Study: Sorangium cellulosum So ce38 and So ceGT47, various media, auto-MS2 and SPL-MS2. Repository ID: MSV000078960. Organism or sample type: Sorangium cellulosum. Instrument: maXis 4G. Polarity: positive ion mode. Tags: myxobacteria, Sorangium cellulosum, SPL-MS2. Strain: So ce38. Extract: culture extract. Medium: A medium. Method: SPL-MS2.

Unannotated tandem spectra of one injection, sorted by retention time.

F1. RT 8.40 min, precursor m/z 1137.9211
very strong (>60%): [271.118 307.139 321.154 323.133]
strong (25-60%): [171.138 189.149 253.107 272.121 289.128 349.222]
medium (5-25%): [237.075 239.092 255.085 257.101 273.097 281.175 287.113 303.146 305.123 308.142 309.116 322.157 324.136 335.205 337.147 350.224 399.166 415.160 417.175 431.189 433.170 447.185 467.209 468.211 469.189 483.207]

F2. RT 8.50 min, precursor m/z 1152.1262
very strong (>60%): [321.153 337.149]
strong (25-60%): [171.139 271.117 289.127 307.138 1121.560]
medium (5-25%): [189.149 245.102 253.106 254.108 257.104 269.104 287.113 301.123 303.142 308.140 322.157 323.132 335.206 338.152 349.222 350.224 431.190 432.188 449.199 467.211 483.206 495.282 497.218 815.421 818.447 853.385 976.825 991.498 1122.564]

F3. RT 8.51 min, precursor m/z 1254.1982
very strong (>60%): [271.117 307.138 321.154]
strong (25-60%): [253.107 289.127 349.221 431.190 439.179 453.195 467.212]
medium (5-25%): [171.139 189.149 239.091 243.087 245.103 257.102 272.119 275.113 279.107 281.174 293.123 308.142 322.156 335.205 350.224 381.153 399.164 403.159 417.175 425.165 432.193 454.200 468.214 495.277 577.247 627.284]

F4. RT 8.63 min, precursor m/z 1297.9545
very strong (>60%): [321.154]
strong (25-60%): [271.117 349.221]
medium (5-25%): [171.139 189.149 253.107 257.102 272.121 281.176 289.128 307.139 322.157 335.206 350.224 431.190 467.211 481.227 509.294 1267.619 1295.655]
weak (<5%): [245.103 303.144 308.142 323.159 331.212 337.148 413.180 417.172 432.193 449.202 627.283 815.426 853.384 1151.578 1268.621 1283.623]

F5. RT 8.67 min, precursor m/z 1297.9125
very strong (>60%): [321.153]
strong (25-60%): [271.117 349.221]
medium (5-25%): [171.137 189.147 253.106 272.120 289.127 303.144 307.137 322.158 335.205 350.225 365.217 399.166 413.179 431.190 449.199 467.211 481.225 509.295 627.282 1151.566 1295.658]
weak (<5%): [239.090 245.101 257.102 281.174 308.140 347.205 366.216 381.152 417.173 468.215 641.300 733.323]

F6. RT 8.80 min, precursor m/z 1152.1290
very strong (>60%): [321.154]
strong (25-60%): [171.138 189.149 271.118 289.127 307.138 337.149 349.221]
medium (5-25%): [161.081 172.141 177.076 239.092 245.101 253.106 257.102 269.101 272.121 281.175 287.112 290.130 303.143 308.141 322.157 323.132 335.206 338.152 350.225 431.190 447.186 467.211 483.207]
weak (<5%): [429.176 448.190 481.225 495.281 497.222]

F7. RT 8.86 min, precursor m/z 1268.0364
very strong (>60%): [321.155]
strong (25-60%): [271.117 349.222]
medium (5-25%): [171.138 189.149 253.107 257.101 272.120 275.112 289.128 293.123 307.139 322.157 350.225 431.190 439.180 440.183 467.211 481.226]
weak (<5%): [161.081 225.076 239.091 243.086 245.102 281.174 303.143 308.142 335.206 399.163 403.159 417.174 449.200 453.195 509.293 599.252 627.283]

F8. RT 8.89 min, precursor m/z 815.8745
very strong (>60%): [271.117 321.154]
strong (25-60%): [171.137 253.107 289.128 307.139 349.222]
medium (5-25%): [161.081 189.149 209.081 217.109 239.091 245.101 246.103 257.102 272.120 275.112 281.176 303.143 322.158 335.206 350.226 399.164 431.189 439.181 441.187 453.199 463.218 467.211 481.227 495.278 509.293 577.245 599.256 600.254 627.283]

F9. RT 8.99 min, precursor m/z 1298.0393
very strong (>60%): [321.154]
strong (25-60%): [337.149 349.221]
medium (5-25%): [171.137 189.148 271.117 275.113 293.123 322.157 338.151 350.224 453.196 497.221]
weak (<5%): [161.081 239.092 243.085 245.102 257.101 269.102 272.121 281.174 285.132 287.111 289.127 301.128 303.144 417.177 433.171 454.199 461.199 463.217 469.189 481.228 498.224 509.293 657.293]

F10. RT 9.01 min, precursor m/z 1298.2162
very strong (>60%): [321.154]
strong (25-60%): [337.148 349.221]
medium (5-25%): [171.138 189.149 271.117 275.112 293.122 322.157 338.152 350.225 453.194 481.226 497.221 1165.588]
weak (<5%): [161.081 239.093 243.086 245.101 253.107 257.101 287.112 289.126 303.143 309.118 323.159 429.174 433.168 454.199 469.191 482.229 498.225 509.293 657.290 1166.596 1282.638]

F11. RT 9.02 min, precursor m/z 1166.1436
very strong (>60%): [321.154]
strong (25-60%): [189.149 322.157 337.148 349.221]
medium (5-25%): [161.081 171.138 172.142 253.107 269.099 271.117 272.119 285.133 289.127 301.128 303.146 323.165 338.152 350.224 413.182 463.214 498.222]
weak (<5%): [217.105 221.080 281.176 304.147 339.154 441.246 481.228 497.223 589.246 657.290]

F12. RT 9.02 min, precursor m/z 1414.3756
very strong (>60%): [271.117 307.138 321.154]
strong (25-60%): [349.222 431.189 439.180 453.196 467.212]
medium (5-25%): [171.138 189.148 239.092 253.107 257.101 289.128 290.129 293.122 303.141 308.141 322.156 335.206 350.224 399.163 403.159 417.175 425.166 435.186 449.201 454.199 468.215 481.225 495.280 509.297 577.246 599.254 613.267 627.283]

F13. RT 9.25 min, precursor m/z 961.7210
very strong (>60%): [423.362 441.372]
strong (25-60%): [424.365 442.375]
medium (5-25%): [163.060 203.179 217.195 221.190 233.190 247.205 315.268 321.082 339.092 383.330 405.351 425.368 443.378 581.381 599.393 600.395 959.521]
weak (<5%): [201.163 205.158 207.174 215.179 219.174 313.253 321.155 325.113 365.319 406.354 582.383 601.398 617.401 618.406 635.418]

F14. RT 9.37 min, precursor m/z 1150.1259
very strong (>60%): [321.155]
strong (25-60%): [349.222]
medium (5-25%): [171.138 189.149 253.107 271.117 281.174 289.128 303.143 322.157 350.224 481.226]
weak (<5%): [161.081 172.141 190.151 217.106 227.091 239.091 245.102 259.117 272.121 282.177 285.132 304.146 307.138 323.159 331.210 351.228 413.179 431.191 463.216 467.210 482.231 509.293 510.297 641.302]

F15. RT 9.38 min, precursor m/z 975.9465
very strong (>60%): [321.154]
strong (25-60%): [171.139 253.107 271.116 289.127 322.158 349.221]
medium (5-25%): [161.080 189.148 190.154 209.079 227.093 239.089 245.101 257.103 259.119 272.120 281.173 303.145 307.138 308.140 350.223 381.152 431.189 467.212 481.231 591.262 641.299]
weak (<5%): [172.139 217.107]

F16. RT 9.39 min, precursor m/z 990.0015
very strong (>60%): [321.154]
strong (25-60%): [171.138 271.117 322.157 349.222]
medium (5-25%): [161.082 189.149 215.092 239.092 253.108 272.122 281.173 285.133 289.129 303.146 350.223 431.189]
weak (<5%): [217.108 247.118]

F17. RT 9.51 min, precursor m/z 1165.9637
very strong (>60%): [321.154]
strong (25-60%): [171.139 337.150 349.223 943.525]
medium (5-25%): [161.081 172.139 189.149 190.153 239.093 253.107 269.103 271.118 272.120 281.175 301.130 303.142 322.157 338.153 431.190 481.225 497.220 509.289 653.516 683.389 925.521 944.530 945.537]
weak (<5%): [285.134 829.446 966.502]

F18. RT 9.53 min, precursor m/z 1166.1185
very strong (>60%): [321.154]
strong (25-60%): [337.149 349.222]
medium (5-25%): [161.081 171.138 172.141 189.148 269.102 271.117 281.174 289.125 301.126 303.143 322.158 338.153 350.224 461.199 497.220 943.528]
weak (<5%): [190.153 215.089 217.107 253.107 272.121 287.115 302.132 304.145 319.136 323.157 429.175 430.183 431.188 481.227 509.294 845.432 944.532]

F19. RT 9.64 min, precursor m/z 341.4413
very strong (>60%): [324.195]
medium (5-25%): [158.060 182.096 196.112 200.070 217.096 266.190 268.205 282.185 325.198]
weak (<5%): [156.081 170.097 172.076 182.061 197.117 198.091 198.128 201.074 202.086 208.112 210.127 222.092 222.128 226.123 236.144 240.102 241.110 242.115 264.173 269.207 280.170 280.205 295.216 296.201 306.185 324.860]

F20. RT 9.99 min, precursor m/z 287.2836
very strong (>60%): [170.025 259.087]
strong (25-60%): [188.032]

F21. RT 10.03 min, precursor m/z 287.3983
very strong (>60%): [270.277]

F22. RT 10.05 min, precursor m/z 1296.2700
very strong (>60%): [321.154]
strong (25-60%): [199.169 217.179 271.117 307.138 377.253 439.180]
medium (5-25%): [200.172 253.108 257.102 261.097 272.120 289.128 293.122 309.205 322.158 363.237 378.255 403.158 431.190 440.183 453.194 467.211 481.227 537.326 599.252 1163.612 1164.615]
weak (<5%): [225.075 239.090 243.086 245.101 275.110 303.143 441.185 627.283]

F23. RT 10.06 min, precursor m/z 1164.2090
very strong (>60%): [321.154]
strong (25-60%): [199.169 217.180 271.117 307.138]
medium (5-25%): [161.081 200.172 218.184 239.090 253.107 257.101 272.121 289.128 308.142 309.205 322.157 363.237 377.253 378.253 431.189 432.193 467.210]
weak (<5%): [185.079 217.106 245.103 290.131 303.142 310.209 323.157 381.150 399.164 413.180 449.203 468.212 481.225 641.304]

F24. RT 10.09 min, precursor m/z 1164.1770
very strong (>60%): [321.154]
strong (25-60%): [199.169 217.180 271.116]
medium (5-25%): [161.082 217.105 239.091 245.103 253.107 254.105 257.099 285.133 288.290 289.127 290.132 303.143 307.138 309.204 322.156 377.251 399.166 431.186 463.221 467.208 481.231 627.284 975.504 1149.596 1150.601]
weak (<5%): [468.211]

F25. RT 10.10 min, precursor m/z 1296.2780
very strong (>60%): [321.154]
strong (25-60%): [271.117 322.157]
medium (5-25%): [171.138 199.169 200.173 217.179 245.102 253.106 272.122 281.175 289.128 303.146 307.138 308.143 349.221 377.253 378.257 381.154 403.158 417.174 431.188 439.178 440.184 453.194 467.211 481.225 591.266]
weak (<5%): [239.093 257.102 335.201 432.193 463.220 469.279 599.256 627.283]

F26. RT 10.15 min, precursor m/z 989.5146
very strong (>60%): [321.154]
strong (25-60%): [171.139 271.117 322.158 349.221]
medium (5-25%): [159.067 161.082 172.142 189.149 217.107 227.088 281.173 282.176 285.131 289.127 303.142 323.159 350.226 431.187 481.224]
weak (<5%): [185.082 253.107 259.117 331.211 423.362]

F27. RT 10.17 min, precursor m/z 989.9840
very strong (>60%): [321.154]
strong (25-60%): [171.138 271.117 349.222]
medium (5-25%): [161.081 189.148 272.121 281.174 289.127 303.145 322.157 350.223 431.190 941.513]
weak (<5%): [153.126 172.142 185.081 187.096 190.152 193.088 217.106 227.092 253.106 285.135 290.133 323.161 331.216 413.179 445.201 481.227 591.263 669.365 829.446 830.443 942.508 943.516]

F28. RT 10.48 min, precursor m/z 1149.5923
very strong (>60%): [321.154]
strong (25-60%): [171.138 271.117 349.221]
medium (5-25%): [161.081 172.143 189.148 253.108 272.121 281.174 289.127 303.143 322.157 350.223 413.178 481.226]
weak (<5%): [190.151 229.107 285.130 304.147 331.210 351.227 431.189 445.199 463.216 482.227 509.290]

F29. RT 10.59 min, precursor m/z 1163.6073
very strong (>60%): [321.154]
strong (25-60%): [199.169 217.180 271.117 322.156]
medium (5-25%): [200.174 218.182 245.101 253.107 254.109 257.102 258.104 272.120 285.134 289.127 303.143 307.138 309.207 363.236 377.253 378.254 431.187 463.218 467.210 481.231 537.327]
weak (<5%): [161.081 213.074 227.088 273.119 360.239 381.155 399.167 413.180 417.168 432.191]

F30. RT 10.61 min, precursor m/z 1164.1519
very strong (>60%): [321.154]
strong (25-60%): [199.169 217.180 271.117 307.138]
medium (5-25%): [200.173 253.107 257.102 272.121 289.127 290.130 303.144 309.205 322.157 363.237 377.252 378.255 431.189 467.211]
weak (<5%): [215.092 218.182 227.091 239.091 245.101 254.111 273.129 285.133 323.157 399.163 413.179 432.194 449.198 469.276 482.236 537.327 1003.535]

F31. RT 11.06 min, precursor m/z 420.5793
very strong (>60%): [303.231]
strong (25-60%): [304.234]
medium (5-25%): [175.148 188.155 189.166 320.260]
weak (<5%): [147.119 223.169 229.155 229.192 238.177 243.175 258.229 267.213 277.218 305.238 321.259]

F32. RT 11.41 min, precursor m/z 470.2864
very strong (>60%): [470.287]
medium (5-25%): [341.208]
weak (<5%): [300.157 325.210]

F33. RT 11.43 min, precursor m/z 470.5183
very strong (>60%): [341.208]
strong (25-60%): [297.181 301.217]

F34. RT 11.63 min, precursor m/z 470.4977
very strong (>60%): [448.306]
strong (25-60%): [341.208 449.309]
medium (5-25%): [284.163 319.227 342.210]

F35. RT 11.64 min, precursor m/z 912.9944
very strong (>60%): [470.287]
strong (25-60%): [448.304]
medium (5-25%): [301.215 319.226 320.230 430.293 449.308 471.290]
weak (<5%): [261.184 279.195 306.242 317.211 431.297 450.307 467.252 468.270]

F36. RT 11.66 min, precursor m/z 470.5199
very strong (>60%): [341.208 448.305]
strong (25-60%): [449.312 468.270]

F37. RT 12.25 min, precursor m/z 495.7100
very strong (>60%): [195.117 197.133 209.132 221.132 223.148 233.133 235.147 247.147 249.161]
strong (25-60%): [169.101 181.101 183.116 193.101 196.121 199.149 207.116 208.124 211.148 219.117 236.152 237.163 245.131 251.178 257.133 259.147 261.161 263.178 273.162 275.177 287.178 301.194 309.181 313.194 341.224 381.255 401.247]

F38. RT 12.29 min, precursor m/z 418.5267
very strong (>60%): [289.216]
medium (5-25%): [147.117 175.148 290.218]
weak (<5%): [156.103]

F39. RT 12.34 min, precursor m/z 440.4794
very strong (>60%): [311.197 312.200]
strong (25-60%): [289.214]
medium (5-25%): [290.221]

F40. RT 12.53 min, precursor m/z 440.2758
very strong (>60%): [440.276]
medium (5-25%): [311.195]
weak (<5%): [325.211]
